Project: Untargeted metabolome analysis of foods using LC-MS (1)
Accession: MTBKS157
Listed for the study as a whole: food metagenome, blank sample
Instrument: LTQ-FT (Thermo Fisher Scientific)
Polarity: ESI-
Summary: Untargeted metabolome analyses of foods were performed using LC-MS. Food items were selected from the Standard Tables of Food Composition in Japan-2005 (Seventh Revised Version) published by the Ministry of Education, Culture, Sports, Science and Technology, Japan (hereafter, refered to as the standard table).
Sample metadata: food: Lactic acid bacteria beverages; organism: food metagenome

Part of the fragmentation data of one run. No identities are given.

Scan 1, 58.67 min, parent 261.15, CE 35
1) 243.14	100

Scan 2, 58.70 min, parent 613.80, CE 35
1) 250.62	6
2) 305.06	16
3) 346.03	8
4) 384.29	11
5) 392.20	8
6) 423.31	8
7) 433.15	9
8) 466.00	15
9) 483.28	13
10) 485.10	10
11) 499.74	16
12) 509.61	32
13) 514.81	15
14) 523.01	24
15) 526.50	17
16) 528.20	10
17) 540.01	12
18) 555.17	29
19) 558.58	8
20) 565.52	89
21) 567.26	30
22) 567.88	22
23) 570.26	26
24) 576.86	39
25) 582.03	100
26) 585.29	24
27) 594.97	76
28) 605.51	51

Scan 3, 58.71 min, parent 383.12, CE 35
1) 160.86	4
2) 199.13	3
3) 263.13	5
4) 293.08	14
5) 296.93	3
6) 309.22	3
7) 311.16	6
8) 321.32	3
9) 323.17	43
10) 329.21	5
11) 336.25	5
12) 337.14	14
13) 338.80	6
14) 341.25	100
15) 347.23	5
16) 364.32	13
17) 365.27	35
18) 366.90	3

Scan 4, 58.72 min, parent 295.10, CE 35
1) 88.94	6
2) 101.01	14
3) 113.02	12
4) 114.90	8
5) 127.11	11
6) 132.89	6
7) 139.24	15
8) 142.83	24
9) 144.89	7
10) 156.98	8
11) 161.03	46
12) 163.00	6
13) 167.16	6
14) 168.99	8
15) 180.94	9
16) 182.98	6
17) 187.14	6
18) 206.05	13
19) 207.28	10
20) 215.21	8
21) 223.70	12
22) 230.98	100
23) 235.14	26
24) 249.14	17
25) 251.22	15
26) 258.81	6
27) 276.65	30
28) 277.45	30

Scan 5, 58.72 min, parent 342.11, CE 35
1) 112.97	8
2) 113.84	14
3) 118.76	22
4) 142.92	6
5) 161.03	13
6) 178.92	58
7) 179.96	83
8) 183.77	7
9) 208.31	9
10) 227.64	10
11) 229.38	9
12) 242.69	8
13) 262.24	11
14) 269.91	8
15) 273.53	8
16) 279.27	9
17) 281.28	19
18) 284.25	7
19) 296.08	9
20) 297.25	6
21) 298.25	20
22) 300.82	14
23) 305.95	34
24) 315.45	14
25) 323.25	100
26) 324.21	52
27) 326.40	7
28) 327.13	7

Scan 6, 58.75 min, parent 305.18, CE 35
1) 208.96	16
2) 225.08	7
3) 227.17	12
4) 243.22	9
5) 245.10	5
6) 259.14	4
7) 269.13	14
8) 287.16	100

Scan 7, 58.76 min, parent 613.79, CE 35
1) 199.04	10
2) 271.04	7
3) 399.18	6
4) 411.21	14
5) 423.69	10
6) 481.26	16
7) 487.48	8
8) 503.23	19
9) 517.30	26
10) 523.42	14
11) 525.10	12
12) 527.49	13
13) 537.50	10
14) 545.89	20
15) 553.14	21
16) 554.60	10
17) 559.22	34
18) 567.02	18
19) 567.92	5
20) 569.37	9
21) 582.91	8
22) 586.64	35
23) 591.51	26
24) 595.13	100
25) 596.14	30
26) 596.82	13
27) 613.87	10

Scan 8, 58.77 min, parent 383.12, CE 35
1) 203.08	3
2) 253.38	5
3) 263.24	4
4) 293.10	11
5) 323.03	50
6) 325.15	5
7) 337.02	7
8) 341.13	100
9) 347.22	6
10) 347.95	6
11) 353.23	3
12) 355.34	4
13) 365.15	18

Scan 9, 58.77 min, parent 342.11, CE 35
1) 100.91	16
2) 101.88	8
3) 113.05	11
4) 113.91	42
5) 119.77	22
6) 131.01	16
7) 156.08	8
8) 158.21	17
9) 159.99	8
10) 161.81	42
11) 179.01	100
12) 180.06	97
13) 228.97	9
14) 253.92	24
15) 255.34	11
16) 263.91	11
17) 284.34	11
18) 297.40	11
19) 299.05	11
20) 305.25	9
21) 306.17	10
22) 307.07	8
23) 314.11	24
24) 323.32	81
25) 324.35	59
26) 325.37	49
27) 327.25	10
28) 328.17	26

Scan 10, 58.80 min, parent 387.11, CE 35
1) 341.20	100
2) 351.12	8
3) 369.24	11

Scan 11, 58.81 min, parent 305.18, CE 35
1) 209.08	17
2) 225.04	6
3) 227.22	11
4) 243.18	13
5) 259.16	3
6) 260.92	4
7) 269.13	9
8) 277.12	3
9) 286.19	3
10) 287.26	100

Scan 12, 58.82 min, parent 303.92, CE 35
1) 183.57	7
2) 213.55	4
3) 241.28	4
4) 258.97	4
5) 267.34	26
6) 268.09	32
7) 285.18	100
8) 286.32	21

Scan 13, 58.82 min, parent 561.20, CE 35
1) 200.68	8
2) 225.79	10
3) 385.23	10
4) 394.68	8
5) 403.04	5
6) 413.29	18
7) 443.05	6
8) 445.20	15
9) 453.14	50
10) 464.11	15
11) 465.62	12
12) 467.40	8
13) 471.17	50
14) 473.05	6
15) 480.15	12
16) 501.45	6
17) 503.16	7
18) 510.80	13
19) 515.02	100
20) 517.90	10
21) 523.00	12
22) 525.06	31
23) 532.78	35
24) 533.53	4
25) 536.90	4
26) 542.72	13

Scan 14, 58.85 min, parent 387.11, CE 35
1) 341.20	100
2) 350.95	5
3) 369.28	11

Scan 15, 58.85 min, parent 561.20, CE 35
1) 225.16	39
2) 261.30	12
3) 270.99	27
4) 301.00	14
5) 340.25	19
6) 359.73	20
7) 371.31	15
8) 381.65	14
9) 406.25	13
10) 408.40	11
11) 465.43	45
12) 472.82	18
13) 475.10	18
14) 480.38	32
15) 481.35	12
16) 489.43	45
17) 490.47	44
18) 496.91	19
19) 498.57	36
20) 514.75	73
21) 516.73	13
22) 521.17	17
23) 524.94	100
24) 525.57	22
25) 537.78	30
26) 542.13	16
27) 543.15	94
28) 544.07	31

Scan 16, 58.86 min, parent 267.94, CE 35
1) 177.91	100
2) 207.89	18
3) 208.98	5
4) 209.77	6
5) 222.95	4
6) 232.08	10
7) 249.07	9
8) 250.09	8

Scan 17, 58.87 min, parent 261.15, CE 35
1) 243.12	100

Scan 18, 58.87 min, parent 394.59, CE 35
1) 219.23	5
2) 246.84	3
3) 292.76	3
4) 298.92	3
5) 303.80	5
6) 315.31	4
7) 357.57	7
8) 358.22	100
9) 359.23	35
10) 376.98	7

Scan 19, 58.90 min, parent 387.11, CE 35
1) 341.20	100
2) 343.27	4
3) 351.13	10
4) 369.14	11

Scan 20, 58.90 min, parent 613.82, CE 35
1) 209.16	9
2) 321.33	8
3) 395.41	23
4) 409.18	11
5) 420.22	8
6) 435.23	8
7) 486.31	15
8) 495.82	11
9) 505.01	30
10) 507.64	10
11) 514.27	30
12) 523.43	39
13) 535.82	9
14) 539.05	15
15) 541.25	29
16) 553.31	27
17) 555.67	12
18) 556.64	18
19) 560.97	13
20) 566.85	12
21) 567.96	100
22) 570.18	36
23) 574.24	18
24) 577.19	42
25) 578.38	15
26) 591.60	15
27) 595.05	39
28) 595.76	19

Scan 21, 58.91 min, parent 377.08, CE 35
1) 179.05	9
2) 215.10	9
3) 305.03	7
4) 330.98	17
5) 339.28	6
6) 341.18	100
7) 344.71	4
8) 347.21	7
9) 358.59	16
10) 359.24	23

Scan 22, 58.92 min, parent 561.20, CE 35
1) 201.39	14
2) 303.06	21
3) 335.22	9
4) 361.02	33
5) 373.01	15
6) 383.35	20
7) 443.31	13
8) 445.50	13
9) 448.93	12
10) 453.05	9
11) 471.79	77
12) 473.62	15
13) 476.91	8
14) 480.43	23
15) 486.01	13
16) 492.78	11
17) 497.89	12
18) 501.37	44
19) 503.93	27
20) 514.38	65
21) 515.32	73
22) 516.98	100
23) 523.67	15
24) 526.36	42
25) 527.51	15
26) 531.06	76
27) 543.16	78
28) 551.49	45

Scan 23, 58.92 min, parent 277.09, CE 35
1) 84.69	14
2) 89.01	29
3) 96.72	14
4) 98.82	14
5) 116.98	13
6) 122.77	14
7) 126.93	10
8) 148.98	13
9) 151.04	16
10) 154.88	11
11) 156.99	34
12) 160.93	16
13) 163.04	21
14) 168.94	27
15) 170.88	29
16) 181.06	13
17) 187.04	93
18) 199.00	13
19) 205.29	18
20) 215.13	13
21) 217.12	45
22) 231.05	24
23) 233.20	84
24) 235.20	51
25) 246.99	42
26) 249.06	36
27) 258.10	65
28) 259.14	100

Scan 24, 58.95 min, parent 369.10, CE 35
1) 275.26	3
2) 298.06	3
3) 323.12	100
4) 325.12	4
5) 333.13	9
6) 350.46	8
7) 351.35	36

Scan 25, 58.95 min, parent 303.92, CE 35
1) 213.98	5
2) 260.07	4
3) 267.13	11
4) 267.95	33
5) 269.29	3
6) 285.21	100
7) 286.25	18

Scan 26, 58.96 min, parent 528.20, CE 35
1) 402.23	100
2) 455.95	6
3) 482.07	6
4) 489.83	9
5) 491.95	19
6) 510.20	3

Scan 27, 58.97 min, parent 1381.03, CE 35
1) 1300.57	46
2) 1332.84	46
3) 1362.61	100

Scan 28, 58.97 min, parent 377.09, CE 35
1) 160.91	5
2) 179.28	4
3) 215.06	14
4) 261.39	4
5) 292.92	3
6) 297.13	12
7) 315.06	3
8) 319.51	3
9) 323.18	3
10) 331.07	16
11) 333.69	4
12) 341.25	100
13) 343.03	4
14) 358.07	5
15) 359.11	29

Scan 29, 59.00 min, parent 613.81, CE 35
1) 254.91	37
2) 293.36	24
3) 333.91	57
4) 343.09	21
5) 387.49	20
6) 494.86	21
7) 517.30	50
8) 523.55	15
9) 525.14	65
10) 540.69	18
11) 550.28	52
12) 553.75	37
13) 555.88	74
14) 567.11	100
15) 567.85	60
16) 568.84	47
17) 570.17	43
18) 575.19	54
19) 576.63	34
20) 577.97	42
21) 584.25	17
22) 585.00	37
23) 591.16	17
24) 595.20	89
25) 596.22	26
26) 596.92	79
27) 604.51	31
28) 605.51	19

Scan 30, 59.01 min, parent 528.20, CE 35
1) 270.95	3
2) 296.20	12
3) 309.17	4
4) 402.19	100
5) 437.66	3
6) 447.63	5
7) 467.97	4
8) 484.43	8
9) 492.16	6
10) 497.20	6
11) 509.23	3
12) 510.31	6

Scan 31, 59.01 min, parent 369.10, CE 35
1) 269.27	5
2) 275.04	4
3) 307.22	6
4) 323.19	100
5) 333.32	6
6) 341.03	4
7) 350.47	5
8) 351.18	27

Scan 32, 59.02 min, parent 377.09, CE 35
1) 160.85	4
2) 203.09	6
3) 215.07	12
4) 281.14	5
5) 285.29	5
6) 297.13	6
7) 305.04	8
8) 331.07	8
9) 333.10	8
10) 341.23	100
11) 343.10	5
12) 359.28	16

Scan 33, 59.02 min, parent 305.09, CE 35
1) 179.02	5
2) 186.98	4
3) 209.03	37
4) 215.02	5
5) 225.12	19
6) 227.30	11
7) 234.96	3
8) 243.17	7
9) 245.19	5
10) 258.96	7
11) 261.06	5
12) 267.01	3
13) 268.15	3
14) 269.04	27
15) 274.99	6
16) 277.14	4
17) 286.34	43
18) 287.26	100

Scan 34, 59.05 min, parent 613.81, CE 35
1) 272.03	15
2) 331.05	19
3) 336.07	37
4) 344.97	26
5) 360.32	30
6) 383.02	12
7) 385.23	26
8) 438.45	27
9) 467.87	18
10) 493.34	27
11) 504.05	24
12) 517.70	37
13) 523.23	28
14) 541.81	13
15) 549.90	76
16) 551.30	13
17) 552.74	22
18) 557.37	61
19) 559.45	12
20) 565.80	45
21) 567.95	82
22) 577.19	33
23) 578.48	11
24) 579.27	17
25) 580.77	12
26) 591.95	100
27) 596.13	41
28) 597.00	24

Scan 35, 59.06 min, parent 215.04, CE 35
1) 79.88	16
2) 134.98	100
3) 143.04	4
4) 151.10	7
5) 153.01	29
6) 155.15	4
7) 171.04	12
8) 178.99	21
9) 184.92	3
10) 197.05	27
11) 199.04	4

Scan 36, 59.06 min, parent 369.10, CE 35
1) 295.16	4
2) 302.09	6
3) 311.24	5
4) 323.13	100
5) 325.09	11
6) 350.50	6
7) 351.31	25

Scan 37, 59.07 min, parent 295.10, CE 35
1) 96.97	16
2) 101.09	17
3) 106.93	13
4) 112.90	50
5) 114.89	46
6) 128.89	9
7) 131.13	7
8) 136.99	10
9) 139.00	33
10) 142.93	10
11) 145.06	11
12) 156.86	48
13) 160.91	53
14) 169.07	10
15) 201.22	7
16) 203.02	13
17) 217.18	16
18) 223.10	24
19) 227.11	12
20) 231.00	59
21) 234.97	66
22) 241.18	9
23) 248.94	72
24) 251.22	22
25) 259.09	24
26) 266.22	12
27) 267.19	15
28) 277.20	100

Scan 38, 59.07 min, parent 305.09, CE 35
1) 113.10	5
2) 155.19	3
3) 161.14	4
4) 179.12	7
5) 186.93	3
6) 207.10	3
7) 209.08	47
8) 214.86	4
9) 225.10	12
10) 226.98	3
11) 231.05	3
12) 243.24	10
13) 245.22	3
14) 259.10	6
15) 261.31	4
16) 263.24	4
17) 269.16	26
18) 277.13	7
19) 285.06	7
20) 286.22	38
21) 287.16	100

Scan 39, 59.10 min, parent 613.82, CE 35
1) 202.82	7
2) 225.35	7
3) 260.50	5
4) 372.19	32
5) 391.12	9
6) 401.25	9
7) 411.35	11
8) 421.39	9
9) 461.29	5
10) 497.34	28
11) 500.19	36
12) 502.32	8
13) 503.42	6
14) 517.38	19
15) 518.19	22
16) 523.38	34
17) 535.99	11
18) 539.06	9
19) 540.21	15
20) 555.45	16
21) 566.92	25
22) 567.79	14
23) 570.05	22
24) 578.26	42
25) 586.83	15
26) 594.91	8
27) 595.72	100
28) 597.50	21

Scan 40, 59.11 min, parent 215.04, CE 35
1) 79.88	13
2) 135.07	100
3) 151.08	5
4) 153.16	14
5) 171.06	14
6) 179.01	25
7) 186.96	3
8) 197.13	19

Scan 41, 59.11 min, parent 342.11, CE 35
1) 142.91	28
2) 144.04	12
3) 149.89	6
4) 160.93	7
5) 162.13	25
6) 178.99	67
7) 180.06	100
8) 182.97	7
9) 195.78	7
10) 215.60	20
11) 241.95	7
12) 253.99	6
13) 264.31	7
14) 265.38	6
15) 266.04	8
16) 271.06	12
17) 289.03	7
18) 296.17	23
19) 298.33	14
20) 299.19	13
21) 304.21	32
22) 306.39	48
23) 309.05	7
24) 313.20	7
25) 323.34	73
26) 324.30	46
27) 325.13	14
28) 326.08	9

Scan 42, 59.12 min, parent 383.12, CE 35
1) 293.02	15
2) 303.25	3
3) 311.08	8
4) 323.06	47
5) 336.97	11
6) 339.43	16
7) 341.21	100
8) 347.43	3
9) 356.56	3
10) 364.24	4
11) 365.37	21

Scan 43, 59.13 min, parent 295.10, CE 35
1) 97.02	18
2) 100.99	13
3) 113.04	14
4) 115.22	13
5) 126.96	16
6) 133.00	32
7) 139.03	15
8) 142.90	33
9) 150.96	10
10) 157.10	8
11) 158.77	11
12) 160.85	50
13) 174.91	14
14) 180.96	12
15) 192.63	10
16) 201.07	11
17) 202.95	10
18) 205.06	13
19) 216.93	11
20) 230.96	48
21) 234.98	41
22) 249.08	56
23) 251.06	67
24) 258.87	17
25) 267.09	13
26) 277.02	100
27) 277.73	9
28) 278.95	19

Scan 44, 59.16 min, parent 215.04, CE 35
1) 79.90	12
2) 135.08	100
3) 151.13	6
4) 153.09	12
5) 171.01	9
6) 179.07	26
7) 197.14	22

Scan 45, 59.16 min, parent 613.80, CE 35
1) 283.78	10
2) 322.96	29
3) 326.99	12
4) 341.45	14
5) 435.66	28
6) 443.87	17
7) 480.94	21
8) 491.82	33
9) 495.96	20
10) 501.62	10
11) 517.96	12
12) 523.03	16
13) 523.88	9
14) 525.28	22
15) 546.31	20
16) 548.66	32
17) 553.77	21
18) 555.46	6
19) 558.67	44
20) 567.16	9
21) 567.77	16
22) 575.44	29
23) 576.97	59
24) 578.13	24
25) 585.24	9
26) 586.72	26
27) 594.90	61
28) 596.06	100

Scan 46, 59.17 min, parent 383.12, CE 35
1) 202.87	3
2) 263.11	8
3) 293.10	16
4) 311.01	3
5) 320.92	5
6) 323.15	49
7) 337.14	13
8) 339.09	3
9) 341.16	100
10) 347.21	10
11) 365.25	25
12) 366.24	4

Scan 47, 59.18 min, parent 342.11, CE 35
1) 100.94	9
2) 112.77	12
3) 119.92	7
4) 131.15	7
5) 142.84	14
6) 144.02	7
7) 144.92	9
8) 161.01	11
9) 168.32	6
10) 179.04	44
11) 180.01	18
12) 185.87	7
13) 188.23	9
14) 212.24	7
15) 217.81	8
16) 252.14	10
17) 279.27	10
18) 280.25	7
19) 281.33	15
20) 295.79	16
21) 297.91	18
22) 299.32	13
23) 306.03	23
24) 307.17	9
25) 314.13	25
26) 323.41	100
27) 324.28	39
28) 325.30	11

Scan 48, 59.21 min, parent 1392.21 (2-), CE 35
1) 863.60	28
2) 864.69	6
3) 951.20	5
4) 961.22	9
5) 1071.53	24
6) 1089.61	10
7) 1120.99	5
8) 1121.75	31
9) 1252.13	13
10) 1310.19	5
11) 1353.12	5
12) 1365.65	7
13) 1366.26	6
14) 1374.60	100
15) 1375.40	50
16) 1580.05	7
17) 1660.78	13
18) 1676.77	22
19) 1677.74	23
20) 1678.88	6
21) 1805.23	8
22) 1806.10	14
23) 1807.13	10
24) 1885.00	10
25) 1885.92	8
26) 1903.09	17
27) 1903.99	25
28) 1905.09	5

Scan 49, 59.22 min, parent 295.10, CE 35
1) 101.06	9
2) 113.01	53
3) 115.14	6
4) 127.05	12
5) 135.14	6
6) 142.99	20
7) 152.87	9
8) 156.95	9
9) 161.03	27
10) 162.97	12
11) 175.18	9
12) 190.85	9
13) 203.13	6
14) 205.11	12
15) 215.07	6
16) 217.03	14
17) 221.22	17
18) 228.85	8
19) 231.03	43
20) 235.09	28
21) 247.00	15
22) 248.47	10
23) 251.19	22
24) 252.88	13
25) 259.00	23
26) 264.83	10
27) 277.26	100
28) 279.25	14

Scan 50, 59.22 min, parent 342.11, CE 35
1) 115.92	12
2) 118.81	25
3) 119.93	12
4) 144.10	40
5) 160.94	12
6) 161.86	13
7) 167.18	8
8) 173.14	10
9) 179.01	80
10) 179.88	79
11) 196.98	10
12) 222.04	17
13) 223.86	27
14) 229.26	7
15) 243.11	10
16) 260.22	7
17) 267.98	10
18) 269.98	19
19) 283.19	7
20) 294.17	20
21) 297.31	47
22) 298.24	7
23) 306.14	9
24) 307.09	6
25) 323.17	100
26) 324.16	27
27) 326.24	21
28) 327.22	10

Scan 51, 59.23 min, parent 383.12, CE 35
1) 142.95	5
2) 289.09	5
3) 293.14	13
4) 303.23	7
5) 310.84	3
6) 323.13	49
7) 336.97	17
8) 339.09	6
9) 341.13	100
10) 347.23	6
11) 348.03	4
12) 349.16	4
13) 364.25	4
14) 365.08	14
